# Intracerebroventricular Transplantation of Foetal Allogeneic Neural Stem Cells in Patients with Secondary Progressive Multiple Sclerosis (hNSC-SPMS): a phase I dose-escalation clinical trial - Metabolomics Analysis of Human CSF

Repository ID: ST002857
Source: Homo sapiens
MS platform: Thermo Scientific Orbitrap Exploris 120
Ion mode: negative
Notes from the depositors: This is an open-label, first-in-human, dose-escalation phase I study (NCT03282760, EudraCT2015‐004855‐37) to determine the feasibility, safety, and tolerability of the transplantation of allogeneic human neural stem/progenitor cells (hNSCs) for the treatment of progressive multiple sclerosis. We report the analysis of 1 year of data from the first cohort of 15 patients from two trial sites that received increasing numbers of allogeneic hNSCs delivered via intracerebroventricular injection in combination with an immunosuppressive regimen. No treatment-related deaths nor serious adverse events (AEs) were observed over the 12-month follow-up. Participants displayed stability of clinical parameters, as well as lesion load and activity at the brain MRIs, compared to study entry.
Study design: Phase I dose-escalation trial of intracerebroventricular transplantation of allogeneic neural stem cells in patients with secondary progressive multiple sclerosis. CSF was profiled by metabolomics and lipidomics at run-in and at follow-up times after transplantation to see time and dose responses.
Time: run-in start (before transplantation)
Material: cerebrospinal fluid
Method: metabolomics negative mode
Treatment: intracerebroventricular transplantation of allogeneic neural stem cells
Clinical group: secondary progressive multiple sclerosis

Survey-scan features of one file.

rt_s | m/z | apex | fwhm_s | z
34 | 421.056 | 8.5e4 | 4 | -
34 | 206.942 | 7.4e4 | 1 | -
34 | 182.960 | 7.2e4 | 2 | -
34 | 184.955 | 1.5e6 | 2 | 1
34 | 285.073 | 1.1e6 | 5 | 1
34 | 290.945 | 9.4e5 | 2 | -
34 | 260.078 | 5.8e5 | 5 | -
34 | 242.067 | 3.2e5 | 5 | -
34 | 140.965 | 1.8e5 | 2 | -
34 | 185.955 | 1.6e5 | 2 | -
34 | 308.962 | 1.5e5 | 4 | -
34 | 294.993 | 1.3e5 | 3 | -
34 | 358.537 | 1.1e5 | 3 | 2
34 | 320.062 | 6.8e4 | 4 | -
34 | 213.002 | 4.6e5 | 3 | -
34 | 83.025 | 4.2e5 | 1 | -
34 | 401.051 | 3.8e5 | 3 | -
34 | 439.963 | 2.7e5 | 2 | -
34 | 271.057 | 1.5e5 | 5 | -
34 | 461.146 | 1.5e5 | 2 | 2
34 | 247.438 | 1.3e5 | 2 | -
34 | 86.025 | 1.2e5 | 19 | -
34 | 291.945 | 9.4e4 | 2 | -
34 | 175.013 | 6.5e4 | 3 | -
34 | 292.945 | 9.0e5 | 2 | 1
34 | 435.045 | 7.6e5 | 4 | 1
34 | 194.927 | 5.3e5 | 2 | -
34 | 78.919 | 3.8e5 | 2 | -
34 | 460.948 | 1.9e5 | 3 | -
34 | 551.030 | 1.8e5 | 2 | -
34 | 495.884 | 1.4e5 | 2 | -
34 | 115.040 | 1.4e5 | 14 | -
34 | 314.927 | 1.3e5 | 2 | -
34 | 158.939 | 1.0e5 | 2 | -
34 | 124.040 | 8.9e4 | 10 | -
34 | 88.954 | 7.7e4 | 2 | -
34 | 686.913 | 7.6e4 | 2 | -
34 | 462.944 | 7.3e4 | 2 | -
35 | 247.937 | 6.5e5 | 2 | -
35 | 328.943 | 4.5e5 | 2 | -
35 | 310.953 | 3.4e5 | 2 | 1
35 | 293.943 | 3.3e5 | 3 | 1
35 | 496.881 | 2.3e5 | 2 | -
35 | 116.949 | 2.3e5 | 2 | -
35 | 274.972 | 2.1e5 | 3 | -
35 | 196.885 | 1.8e5 | 2 | -
35 | 240.896 | 1.6e5 | 2 | -
35 | 206.943 | 1.3e5 | 2 | -
35 | 355.577 | 1.0e5 | 2 | -
35 | 405.016 | 9.2e4 | 3 | -
35 | 257.930 | 8.6e4 | 2 | -
35 | 249.935 | 8.5e4 | 2 | -
35 | 362.880 | 8.4e4 | 1 | -
35 | 248.439 | 8.2e4 | 2 | -
35 | 273.023 | 7.9e4 | 1 | -
35 | 178.951 | 7.6e4 | 2 | -
35 | 363.878 | 7.5e4 | 2 | -
35 | 118.945 | 7.5e4 | 2 | -
35 | 553.025 | 7.4e4 | 2 | -
35 | 210.024 | 6.9e4 | 4 | -
35 | 438.966 | 1.2e6 | 2 | 1
35 | 203.947 | 5.6e5 | 3 | -
35 | 273.010 | 4.4e5 | 3 | 1
35 | 83.025 | 4.2e5 | 2 | -
35 | 405.029 | 2.5e5 | 3 | 1
35 | 494.886 | 2.5e5 | 2 | -
35 | 250.932 | 2.0e5 | 2 | -
35 | 168.999 | 2.0e5 | 3 | -
35 | 345.905 | 1.9e5 | 2 | -
35 | 366.889 | 1.8e5 | 3 | -
35 | 68.014 | 1.6e5 | 7 | -
35 | 91.022 | 1.5e5 | 3 | -
35 | 330.938 | 1.4e5 | 2 | -
35 | 630.994 | 1.3e5 | 2 | -
35 | 279.937 | 1.2e5 | 2 | -
35 | 476.913 | 1.0e5 | 2 | -
35 | 254.949 | 9.4e4 | 3 | -
35 | 457.117 | 8.8e4 | 4 | -
35 | 121.030 | 8.8e4 | 11 | -
35 | 130.965 | 8.6e4 | 2 | -
35 | 258.995 | 8.3e4 | 3 | -
35 | 400.827 | 7.9e4 | 1 | -
35 | 558.916 | 7.4e4 | 2 | -
35 | 348.899 | 7.3e4 | 2 | -
35 | 114.970 | 7.2e4 | 2 | -
35 | 242.891 | 7.1e4 | 2 | -
35 | 160.955 | 7.0e4 | 2 | -
35 | 256.939 | 6.8e4 | 2 | -
35 | 247.441 | 6.8e4 | 1 | -
35 | 118.942 | 6.6e4 | 2 | -
35 | 344.907 | 9.9e5 | 2 | 1
35 | 310.969 | 3.5e5 | 3 | -
35 | 536.934 | 2.5e5 | 2 | -
35 | 406.992 | 2.4e5 | 2 | -
35 | 442.874 | 1.9e5 | 2 | -
35 | 158.960 | 1.8e5 | 2 | -
35 | 326.934 | 1.5e5 | 3 | -
35 | 115.051 | 1.4e5 | 22 | -
35 | 538.929 | 1.3e5 | 2 | -
35 | 425.003 | 1.2e5 | 2 | -
35 | 160.939 | 1.1e5 | 3 | -
35 | 244.998 | 1.0e5 | 3 | -
35 | 368.884 | 8.0e4 | 2 | -
35 | 444.870 | 7.9e4 | 2 | -
35 | 168.911 | 7.0e4 | 2 | -
35 | 420.994 | 2.4e5 | 4 | -
35 | 97.959 | 9.5e4 | 3 | -
35 | 592.853 | 7.7e4 | 2 | -
36 | 136.892 | 1.3e6 | 3 | -
36 | 194.927 | 8.6e5 | 2 | -
36 | 135.895 | 4.2e5 | 3 | -
36 | 248.978 | 3.7e5 | 2 | -
36 | 304.898 | 2.0e5 | 2 | -
36 | 304.941 | 1.3e5 | 4 | -
36 | 250.976 | 1.3e5 | 2 | -
36 | 196.923 | 9.0e4 | 2 | -
36 | 237.007 | 8.8e5 | 5 | -
36 | 283.914 | 8.6e5 | 4 | -
36 | 286.909 | 7.0e5 | 3 | -
36 | 254.982 | 5.0e5 | 4 | -
36 | 180.902 | 2.4e5 | 3 | -
36 | 132.900 | 1.8e5 | 3 | -
36 | 137.892 | 1.3e5 | 2 | -
36 | 189.495 | 1.3e5 | 5 | -
36 | 189.854 | 9.6e4 | 2 | -
36 | 163.840 | 1.3e6 | 1 | -
36 | 264.943 | 5.8e5 | 2 | -
36 | 179.903 | 3.1e5 | 4 | -
36 | 216.909 | 2.3e5 | 4 | -
36 | 266.940 | 1.9e5 | 2 | -
36 | 265.903 | 1.2e5 | 1 | -
36 | 72.993 | 6.7e4 | 1 | -
37 | 178.905 | 8.9e5 | 3 | -
37 | 188.856 | 5.5e5 | 2 | -
37 | 98.956 | 4.4e5 | 4 | -
37 | 285.911 | 3.6e5 | 4 | -
37 | 259.022 | 3.3e5 | 5 | -
37 | 154.999 | 2.8e5 | 3 | -
37 | 174.041 | 2.5e5 | 2 | -
37 | 189.004 | 2.1e5 | 3 | -
37 | 207.015 | 1.5e5 | 2 | -
37 | 294.708 | 1.4e5 | 3 | -
37 | 261.073 | 1.2e5 | 4 | -
37 | 140.967 | 1.1e5 | 2 | -
37 | 170.911 | 1.0e5 | 1 | -
37 | 220.953 | 9.5e4 | 1 | -
37 | 154.919 | 3.7e5 | 3 | -
37 | 264.906 | 3.4e5 | 3 | -
37 | 599.194 | 3.3e5 | 5 | -
37 | 293.045 | 3.1e5 | 4 | -
37 | 146.046 | 2.4e5 | 1 | -
37 | 182.898 | 1.8e5 | 4 | -
37 | 543.159 | 1.8e5 | 3 | -
37 | 156.916 | 1.8e5 | 3 | -
37 | 266.902 | 1.6e5 | 3 | -
37 | 98.964 | 1.3e5 | 3 | -
37 | 247.057 | 1.2e5 | 4 | -
37 | 250.963 | 1.0e5 | 2 | -
37 | 268.851 | 8.7e4 | 1 | -
37 | 406.066 | 8.3e4 | 2 | -
37 | 274.104 | 8.6e5 | 3 | -
37 | 209.030 | 7.1e5 | 3 | -
37 | 333.059 | 5.6e5 | 3 | -
37 | 133.014 | 5.6e5 | 2 | -
37 | 558.167 | 4.7e5 | 2 | 1
37 | 226.996 | 3.5e5 | 3 | -
37 | 145.014 | 3.3e5 | 2 | -
37 | 481.660 | 3.1e5 | 4 | -
37 | 210.029 | 3.0e5 | 3 | -
37 | 206.860 | 2.7e5 | 3 | -
37 | 231.099 | 2.4e5 | 3 | -
37 | 132.937 | 2.3e5 | 3 | -
37 | 128.035 | 2.2e5 | 2 | -
37 | 365.246 | 2.2e5 | 4 | -
37 | 423.074 | 2.0e5 | 3 | -
37 | 302.099 | 1.9e5 | 3 | -
37 | 217.016 | 1.8e5 | 2 | -
37 | 208.986 | 1.8e5 | 2 | -
37 | 208.857 | 1.7e5 | 3 | -
37 | 299.093 | 1.7e5 | 5 | -
37 | 99.009 | 1.7e5 | 2 | -
37 | 98.967 | 1.7e5 | 3 | -
37 | 169.832 | 1.6e5 | 3 | -
37 | 292.712 | 1.5e5 | 2 | -
37 | 189.040 | 1.5e5 | 1 | -
37 | 188.056 | 1.5e5 | 3 | -
37 | 288.907 | 9.8e4 | 3 | -
37 | 335.043 | 8.9e4 | 2 | -
37 | 268.076 | 7.4e4 | 2 | -
37 | 164.838 | 1.5e6 | 3 | -
37 | 85.029 | 1.1e6 | 3 | -
37 | 147.030 | 9.3e5 | 3 | -
37 | 205.035 | 8.6e5 | 3 | -
37 | 130.999 | 3.7e5 | 3 | -
37 | 197.808 | 3.5e5 | 3 | -
37 | 88.988 | 3.0e5 | 3 | -
37 | 195.811 | 2.9e5 | 2 | -
37 | 211.001 | 2.7e5 | 3 | -
37 | 204.034 | 2.0e5 | 3 | -
37 | 199.805 | 1.8e5 | 3 | -
